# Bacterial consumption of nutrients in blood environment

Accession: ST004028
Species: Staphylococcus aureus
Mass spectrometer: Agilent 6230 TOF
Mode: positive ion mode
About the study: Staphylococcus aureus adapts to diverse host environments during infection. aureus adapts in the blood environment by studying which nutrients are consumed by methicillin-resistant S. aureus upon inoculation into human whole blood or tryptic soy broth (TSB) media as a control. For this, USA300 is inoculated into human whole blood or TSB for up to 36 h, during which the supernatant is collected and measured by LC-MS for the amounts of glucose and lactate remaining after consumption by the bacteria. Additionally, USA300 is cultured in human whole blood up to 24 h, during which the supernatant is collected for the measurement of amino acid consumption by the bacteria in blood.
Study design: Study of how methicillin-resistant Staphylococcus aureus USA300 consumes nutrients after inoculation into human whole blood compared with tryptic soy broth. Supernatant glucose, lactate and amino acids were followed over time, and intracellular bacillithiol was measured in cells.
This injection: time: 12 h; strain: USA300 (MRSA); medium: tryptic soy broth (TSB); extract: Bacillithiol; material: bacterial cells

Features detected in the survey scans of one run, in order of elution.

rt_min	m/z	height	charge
5.49	197.058	1.2e4	-
5.49	402.220	8.6e3	-
5.49	70.029	7.8e3	-
5.49	524.383	6.7e3	-
5.49	363.219	6.2e3	-
5.49	285.126	6.0e3	-
5.50	417.047	4.1e4	1
5.50	116.035	3.4e4	-
5.50	358.987	3.3e4	-
5.50	471.112	3.0e4	1
5.50	104.053	3.0e4	-
5.50	332.139	2.4e4	-
5.50	133.032	2.2e4	-
5.50	360.985	2.2e4	-
5.50	316.124	1.2e4	-
5.50	870.573	1.1e4	1
5.50	456.076	7.4e3	-
5.52	303.091	1.8e4	-
5.52	244.232	1.6e4	-
5.52	166.096	1.5e4	-
5.52	296.142	1.2e4	-
5.52	299.131	7.3e3	-
5.54	524.051	2.0e4	-
5.54	546.033	1.5e4	-
5.54	329.294	9.6e3	-
5.54	410.202	8.5e3	-
5.54	218.152	8.0e3	-
5.54	355.233	7.0e3	-
5.55	347.051	3.4e4	-
5.55	205.066	2.9e4	-
5.55	144.176	2.8e4	-
5.55	369.033	2.7e4	-
5.55	246.094	2.6e4	-
5.55	69.069	1.5e4	-
5.55	355.126	1.3e4	-
5.55	90.976	1.3e4	-
5.55	172.121	1.0e4	-
5.55	272.133	9.8e3	-
5.55	173.033	7.4e3	-
5.55	337.149	6.9e3	-
5.55	198.125	6.8e3	-
5.55	136.128	6.8e3	-
5.55	715.091	6.7e3	-
5.55	149.020	6.5e3	-
5.55	385.166	6.3e3	-
5.55	560.526	6.3e3	-
5.55	520.331	5.9e3	-
5.55	295.217	5.7e3	-
5.57	331.231	4.7e4	-
5.57	538.066	2.1e4	-
5.57	560.048	1.6e4	-
5.57	147.110	1.5e4	-
5.57	165.112	1.3e4	-
5.57	332.230	1.3e4	-
5.57	400.295	1.1e4	-
5.57	424.166	1.0e4	-
5.57	379.195	7.4e3	-
5.57	424.347	7.3e3	-
5.57	494.212	7.1e3	-
5.57	271.164	6.9e3	-
5.59	231.121	3.3e4	1
5.59	270.167	1.9e4	-
5.59	236.216	1.2e4	-
5.59	215.116	1.2e4	-
5.59	393.223	1.0e4	-
5.59	344.228	1.0e4	-
5.59	379.190	9.2e3	-
5.59	143.115	7.8e3	-
5.59	125.105	7.6e3	-
5.59	714.098	7.5e3	-
5.59	151.129	6.2e3	-
5.60	298.207	4.9e4	-
5.60	230.113	4.8e4	-
5.60	210.106	2.9e4	-
5.60	255.141	1.5e4	-
5.60	217.156	1.4e4	-
5.60	427.299	1.2e4	-
5.60	504.289	1.1e4	-
5.60	497.219	1.0e4	-
5.62	240.154	3.7e4	-
5.62	241.125	3.3e4	-
5.62	339.086	3.0e4	-
5.62	228.097	1.8e4	-
5.62	884.586	1.4e4	1
5.62	388.243	1.3e4	-
5.62	230.215	1.3e4	-
5.62	214.123	8.9e3	-
5.62	185.167	8.4e3	-
5.62	514.214	7.4e3	-
5.62	151.080	7.1e3	-
5.62	200.136	7.0e3	-
5.62	381.227	6.0e3	-
5.64	330.138	5.1e4	1
5.64	574.064	4.6e4	-
5.64	196.136	2.7e4	-
5.64	530.101	2.1e4	-
5.64	112.050	2.1e4	-
5.64	56.050	1.8e4	-
5.64	203.108	1.7e4	-
5.64	203.139	1.5e4	-
5.64	721.115	1.5e4	-
5.64	408.152	1.3e4	-
5.64	614.617	1.3e4	2
5.64	496.199	1.2e4	-
5.64	732.107	1.2e4	2
5.64	710.126	1.1e4	-
5.64	85.076	1.1e4	-
5.64	606.359	8.4e3	-
5.64	805.631	7.8e3	-
5.64	721.617	6.0e3	-
5.65	194.120	5.0e4	-
5.65	202.183	1.8e4	-
5.65	625.609	1.7e4	2
5.65	210.226	1.7e4	-
5.65	636.600	1.5e4	2
5.65	541.093	1.3e4	2
5.65	328.226	9.5e3	-
5.65	218.111	9.1e3	-
5.65	397.226	8.7e3	-
5.65	810.513	7.3e3	1
5.65	214.182	5.7e3	-
5.67	233.056	2.7e4	-
5.67	186.020	1.8e4	-
5.67	347.211	1.8e4	-
5.67	250.073	1.6e4	-
5.67	743.097	1.5e4	-
5.67	235.139	8.9e3	-
5.67	816.622	8.4e3	-
5.67	898.601	8.3e3	1
5.67	614.293	7.1e3	-
5.67	437.234	6.6e3	-
5.67	337.153	6.4e3	-
5.69	321.130	1.4e4	-
5.69	86.036	1.4e4	-
5.69	427.205	1.0e4	-
5.69	515.219	7.5e3	-
5.69	446.225	6.5e3	-
5.69	141.139	6.3e3	-
5.70	647.590	8.4e3	-
5.70	242.128	6.6e3	-
5.72	297.065	3.1e4	1
5.72	184.079	2.5e4	-
5.72	404.237	1.5e4	-
5.72	377.188	1.2e4	-
5.72	200.108	1.1e4	-
5.72	356.195	9.1e3	-
5.72	186.118	8.8e3	-
5.72	575.067	8.7e3	-
5.74	409.191	3.1e4	1
5.74	596.045	2.3e4	-
5.74	466.224	1.9e4	-
5.74	765.077	1.8e4	1
5.74	279.142	1.8e4	-
5.74	140.143	1.4e4	-
5.74	212.111	1.3e4	-
5.74	911.466	1.0e4	1
5.74	425.182	7.5e3	-
5.74	458.384	6.9e3	-
5.74	467.238	6.9e3	-
5.74	295.213	6.8e3	-
5.74	266.154	6.4e3	-
5.75	267.142	1.5e4	-
5.75	584.312	1.3e4	-
5.75	787.059	1.2e4	-
5.75	393.243	1.2e4	-
5.75	184.172	7.2e3	-
5.75	302.123	6.6e3	-
5.75	530.301	6.5e3	-
5.75	245.130	6.0e3	-
5.77	57.058	2.3e4	-
5.77	154.125	1.4e4	-
5.77	576.389	1.2e4	-
5.77	343.182	1.1e4	-
5.77	780.532	1.1e4	-
5.77	370.229	1.1e4	-
5.77	399.242	1.0e4	-
5.77	394.249	9.8e3	-
5.77	133.129	8.4e3	-
5.77	956.091	6.0e3	-
5.79	55.054	4.8e4	-
5.79	269.112	1.7e4	-
5.79	734.471	1.6e4	1
5.79	257.120	9.7e3	-
5.79	399.233	9.5e3	-
5.79	341.259	8.4e3	-
5.79	578.393	7.7e3	-
5.79	348.199	7.4e3	-
5.80	277.195	1.8e4	-
5.80	249.989	1.2e4	-
5.80	196.100	1.1e4	-
5.80	371.128	1.0e4	-
5.80	242.169	9.8e3	-
5.80	773.531	8.8e3	1
5.80	795.519	6.2e3	-
5.82	125.061	1.7e4	-
5.82	166.090	1.6e4	-
5.82	173.081	1.1e4	-
5.82	201.138	9.4e3	-
5.82	271.971	8.2e3	-
5.82	619.437	7.7e3	-
5.82	395.176	7.1e3	-
5.84	164.090	4.7e4	-
5.84	84.080	2.8e4	-
5.84	138.052	2.2e4	-
5.84	355.196	1.9e4	-
5.84	696.639	1.6e4	1
5.84	202.219	1.4e4	-
5.84	133.091	1.3e4	-
5.84	185.120	9.1e3	-
5.84	121.974	8.1e3	-
5.84	61.046	6.9e3	-
5.84	357.198	6.9e3	-
5.84	824.222	6.8e3	-
5.84	540.323	6.7e3	-
5.84	344.226	6.5e3	-
5.84	143.076	6.1e3	-
5.84	657.033	5.7e3	-
5.85	508.243	4.9e4	1
5.85	263.108	4.1e4	-
5.85	822.556	3.2e4	1
5.85	80.049	2.7e4	-
5.85	846.568	2.3e4	1
5.85	152.071	2.2e4	-
5.85	80.948	2.2e4	-
5.85	312.236	2.0e4	-
5.85	337.179	1.8e4	-
5.85	165.110	1.5e4	-
5.85	197.056	1.4e4	-
5.85	111.050	1.2e4	-
5.85	163.003	1.2e4	-
5.85	626.335	1.2e4	-
5.85	385.170	1.0e4	-
5.85	543.453	9.8e3	-
5.85	511.293	8.6e3	-
5.85	144.175	8.4e3	-
5.85	618.408	8.0e3	-
5.85	83.058	7.9e3	-
5.85	228.138	7.9e3	-
5.85	655.035	6.9e3	-
5.85	82.945	6.7e3	-
5.85	319.234	6.4e3	-
5.85	138.991	6.1e3	-
5.87	261.133	1.9e4	-
5.87	428.238	1.4e4	-
5.87	229.192	1.3e4	-
5.87	133.132	9.5e3	-
5.87	170.154	9.3e3	-
5.87	444.340	9.1e3	-
5.87	586.278	7.3e3	-
5.87	258.042	7.0e3	-
5.87	235.150	6.7e3	-
5.87	230.169	6.3e3	-
5.87	519.278	5.9e3	-
5.87	532.390	5.9e3	-
5.89	211.074	4.9e4	-
5.89	304.205	4.1e4	-
5.89	212.180	2.1e4	-
5.89	142.160	2.1e4	-
5.89	269.116	1.7e4	-
5.89	396.267	1.5e4	-
5.89	490.228	1.1e4	-
5.89	398.246	1.1e4	-
5.89	295.157	8.7e3	-
5.89	473.348	8.3e3	-
5.89	504.291	7.7e3	-
5.89	575.415	7.1e3	-
5.90	237.165	4.2e4	1
5.90	214.185	3.7e4	-
5.90	206.090	3.3e4	-
5.90	184.086	1.2e4	-
5.90	170.120	1.1e4	-
5.90	57.070	9.3e3	-
5.90	116.118	8.9e3	-
5.90	439.295	8.0e3	-
5.90	210.116	7.7e3	-
5.90	412.160	6.8e3	-
5.90	527.858	6.7e3	-
5.90	372.252	6.1e3	-
5.90	142.121	6.0e3	-
5.90	501.382	5.9e3	-
5.90	332.215	5.9e3	-
5.90	787.548	5.8e3	-
5.92	208.111	4.8e4	-
5.92	225.127	3.7e4	-
5.92	537.398	2.2e4	1
5.92	79.990	2.0e4	-
5.92	232.136	1.2e4	-
5.92	507.229	1.1e4	-
5.92	397.233	7.9e3	-
5.92	403.211	7.1e3	-
5.92	481.284	6.6e3	-
5.92	99.091	6.5e3	-
5.92	243.149	6.5e3	-
5.92	536.296	6.2e3	-
5.92	300.204	6.1e3	-
5.92	679.439	6.0e3	-
5.94	302.202	4.0e4	-
5.94	407.234	3.1e4	-
5.94	559.523	3.1e4	1
5.94	158.097	2.9e4	-
5.94	204.149	2.9e4	-
5.94	215.149	2.8e4	-
5.94	406.336	2.7e4	1
5.94	186.128	2.2e4	-
5.94	187.117	2.0e4	-
5.94	453.216	1.8e4	-
5.94	282.131	1.8e4	-
5.94	97.007	1.8e4	-
5.94	759.306	1.7e4	-
5.94	580.318	1.7e4	1
5.94	393.217	1.0e4	-
5.94	429.212	9.7e3	-
5.94	824.318	9.4e3	-
5.94	587.554	8.8e3	-
5.94	116.075	8.4e3	-
5.94	408.316	8.2e3	-
5.94	665.427	8.1e3	-
5.94	565.359	8.1e3	-
5.94	587.281	7.1e3	-
5.94	685.432	6.7e3	-
5.94	257.167	6.4e3	-
5.94	891.287	6.0e3	-
5.94	455.236	6.0e3	-
5.94	562.258	5.7e3	-
5.94	970.426	5.7e3	-
5.94	779.490	5.7e3	-
5.95	297.066	2.9e4	-
5.95	562.371	1.6e4	-
5.95	470.224	1.5e4	-
5.95	766.516	1.4e4	-
5.95	218.134	1.2e4	-
5.95	769.307	9.4e3	-
5.95	277.124	8.4e3	-
5.95	563.357	8.0e3	-
5.95	471.223	7.8e3	-
5.95	86.035	7.6e3	-
5.95	411.196	7.5e3	-
5.95	381.222	6.8e3	-
5.95	517.376	6.3e3	-
5.97	273.212	4.3e4	-
5.97	114.070	3.3e4	-
5.97	211.111	3.2e4	-
5.97	248.140	2.7e4	-
5.97	452.208	2.5e4	-
5.97	86.060	1.7e4	-
5.97	570.297	1.5e4	1
5.97	552.287	1.2e4	-
5.97	436.369	7.5e3	-
5.97	524.397	7.1e3	-
5.97	780.393	7.0e3	-
5.97	1008.496	6.8e3	-
5.97	386.256	6.2e3	-
5.97	340.210	6.1e3	-
5.97	677.340	6.0e3	-
5.99	203.142	3.4e4	-
5.99	177.143	1.8e4	-
5.99	296.149	1.5e4	-
5.99	318.146	1.3e4	-
5.99	165.120	1.2e4	-
5.99	480.394	1.2e4	-
5.99	288.163	1.0e4	-
5.99	199.126	9.6e3	-
5.99	722.499	6.8e3	-
5.99	597.328	6.8e3	-
5.99	358.235	6.2e3	-
5.99	275.191	6.2e3	-
6.00	144.117	4.1e4	-
6.00	195.115	3.3e4	-
6.00	192.124	3.3e4	-
6.00	464.237	3.0e4	-
6.00	126.069	2.5e4	-
6.00	478.234	2.3e4	-
6.00	792.545	2.0e4	1
6.00	346.231	2.0e4	1
6.00	216.141	1.7e4	-
6.00	55.030	1.6e4	-
6.00	188.143	1.5e4	-
6.00	666.630	1.4e4	1
6.00	247.121	1.2e4	-
6.00	596.327	1.1e4	-
6.00	668.366	1.0e4	-
6.00	761.375	6.6e3	-
6.02	751.261	3.0e4	1
6.02	112.050	2.9e4	-
6.02	158.046	2.1e4	-
6.02	933.323	2.1e4	-
6.02	189.136	2.1e4	-
6.02	263.021	1.7e4	-
6.02	379.313	1.4e4	-
6.02	445.090	1.3e4	-
6.02	335.140	1.2e4	-
6.02	199.076	1.1e4	-
6.02	627.155	1.1e4	-
6.02	115.051	1.0e4	-
6.02	224.115	8.9e3	-
6.02	809.222	6.7e3	-
6.02	234.161	5.7e3	-
6.04	569.196	3.6e4	1
6.04	192.176	3.0e4	-
6.04	127.097	2.8e4	-
